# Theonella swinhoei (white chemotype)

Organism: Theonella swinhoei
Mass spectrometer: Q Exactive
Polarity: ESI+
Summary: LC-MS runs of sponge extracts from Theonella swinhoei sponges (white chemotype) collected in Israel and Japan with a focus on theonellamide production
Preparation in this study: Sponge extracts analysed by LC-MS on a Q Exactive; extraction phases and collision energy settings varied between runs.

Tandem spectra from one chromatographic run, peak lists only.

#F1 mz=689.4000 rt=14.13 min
169.1012 [41.8], 173.0596 [9.8], 177.1124 [18.1], 209.1326 [9.4], 211.1481 [100.0], 212.1514 [21.9], 221.1327 [17.2], 223.1484 [13.2], 237.1274 [22.8], 239.1462 [12.5], 255.1377 [84.4], 256.1411 [18.0], 273.1488 [18.0], 283.1324 [8.0], 283.1686 [28.1], 301.1433 [27.8], 327.1587 [19.9], 345.1694 [20.7]

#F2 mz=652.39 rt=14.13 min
151.1116 [27.4], 167.0702 [15.8], 169.1012 [21.6], 173.0596 [14.8], 175.0757 [13.9], 177.0908 [16.7], 177.1126 [17.0], 179.1066 [40.8], 195.1016 [25.2], 197.1171 [90.6], 198.1199 [12.3], 211.1480 [40.1], 217.0858 [10.8], 239.1268 [74.5], 240.1308 [14.7], 241.1434 [100.0], 242.1466 [15.1], 650.3218 [13.5]

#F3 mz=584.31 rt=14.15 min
133.0860 [100.0], 167.0705 [20.9], 169.1010 [17.8], 173.0598 [30.0], 177.1126 [25.5], 179.1064 [9.4], 195.0807 [23.9], 197.0957 [17.2], 197.1166 [10.2], 211.1481 [23.2], 213.0911 [10.3], 215.1068 [12.6], 223.0755 [19.3], 227.2004 [31.4], 239.1270 [11.0], 255.1382 [17.2], 285.1118 [25.5], 287.1274 [23.0]

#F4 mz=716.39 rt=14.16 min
167.0707 [35.2], 169.1012 [66.4], 173.0599 [66.5], 175.0759 [37.1], 177.1126 [52.9], 195.0810 [55.6], 197.0966 [37.6], 211.1483 [100.0], 223.0758 [51.5], 227.2006 [47.3], 237.1280 [40.0], 239.1279 [41.4], 255.1381 [95.8], 273.1497 [30.4], 285.1118 [56.6], 301.1439 [34.9], 345.1695 [46.4], 367.2123 [35.1]

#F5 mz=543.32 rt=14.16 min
113.0601 [100.0], 114.0633 [6.1], 133.0861 [43.2], 167.0704 [8.6], 169.1008 [4.2], 173.0598 [8.7], 175.0757 [4.0], 177.1119 [10.1], 179.1067 [3.7], 189.0910 [5.3], 197.0955 [7.0], 215.1066 [5.4], 217.0860 [14.3], 239.1268 [9.8], 241.1212 [3.6], 285.1109 [3.8], 287.1275 [9.0], 289.1434 [6.4]

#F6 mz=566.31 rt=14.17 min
133.0860 [100.0], 151.1118 [11.9], 155.0854 [9.1], 167.0704 [12.4], 169.1008 [33.8], 173.0597 [13.7], 177.1127 [25.0], 179.1066 [23.3], 195.0805 [10.0], 197.1171 [41.6], 211.1481 [57.3], 212.1517 [11.3], 221.1341 [10.9], 239.1236 [10.8], 241.1433 [31.9], 255.1383 [14.2], 283.1343 [9.8], 283.1701 [9.7]

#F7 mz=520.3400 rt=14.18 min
113.0601 [100.0], 133.0860 [52.0], 167.0552 [7.7], 167.0701 [10.0], 169.1011 [21.5], 173.0597 [7.9], 175.0756 [8.0], 177.1127 [10.9], 179.1065 [9.8], 197.1171 [22.1], 211.1481 [42.0], 212.1514 [7.3], 239.1252 [11.3], 241.1429 [14.8], 255.1380 [11.1], 299.0615 [35.5], 300.0620 [10.0], 344.9755 [9.3]

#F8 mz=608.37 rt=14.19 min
133.0861 [67.7], 151.1119 [16.8], 155.0858 [11.6], 169.1012 [51.9], 177.1124 [15.2], 179.1067 [27.7], 195.1017 [15.1], 197.1172 [57.4], 211.1482 [100.0], 221.1331 [16.2], 223.1486 [12.1], 237.1277 [13.1], 239.1255 [36.8], 241.1434 [61.8], 255.1379 [23.6], 283.1697 [13.0], 355.0703 [16.3], 606.2966 [15.2]

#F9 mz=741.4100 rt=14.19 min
167.0704 [12.9], 169.1013 [23.4], 173.0598 [21.5], 175.0755 [10.8], 177.1123 [18.6], 179.1067 [40.0], 197.1172 [67.7], 198.1207 [10.1], 211.1482 [33.9], 221.1339 [11.2], 237.1282 [11.9], 239.1277 [25.8], 240.1304 [11.8], 241.1434 [100.0], 242.1469 [15.5], 255.1385 [10.0], 283.1710 [10.7], 739.3824 [15.5]

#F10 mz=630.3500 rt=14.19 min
133.0861 [100.0], 167.0704 [15.2], 169.1009 [20.9], 171.1170 [13.4], 173.0598 [29.4], 177.1126 [23.8], 189.0911 [27.9], 195.0804 [16.2], 197.0960 [19.9], 211.1483 [22.0], 212.1517 [16.8], 215.1068 [17.4], 217.0860 [71.6], 223.0760 [14.1], 227.2006 [18.2], 285.1117 [17.3], 287.1280 [28.5], 367.2119 [16.1]

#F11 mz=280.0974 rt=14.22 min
57.0707 [16.0], 72.9378 [3.0], 90.9483 [7.3], 113.0600 [4.6], 116.9638 [2.4], 118.9429 [46.2], 130.9791 [2.4], 136.9533 [46.1], 148.9900 [2.3], 149.0234 [100.0], 150.0267 [10.0], 160.9895 [47.6], 161.9922 [3.0], 177.0052 [3.4], 179.0002 [97.2], 180.0027 [6.9], 197.0107 [3.0], 226.8936 [3.4]

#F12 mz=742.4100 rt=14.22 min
167.0703 [15.1], 169.1012 [32.0], 173.0598 [28.3], 175.0756 [12.3], 177.1122 [22.7], 179.1066 [40.6], 197.1171 [67.5], 211.1482 [49.7], 212.1516 [10.5], 221.1333 [16.9], 223.1488 [11.8], 237.1279 [15.2], 239.1271 [13.4], 239.1445 [11.2], 241.1434 [100.0], 242.1472 [18.6], 255.1388 [11.3], 283.1705 [14.8]
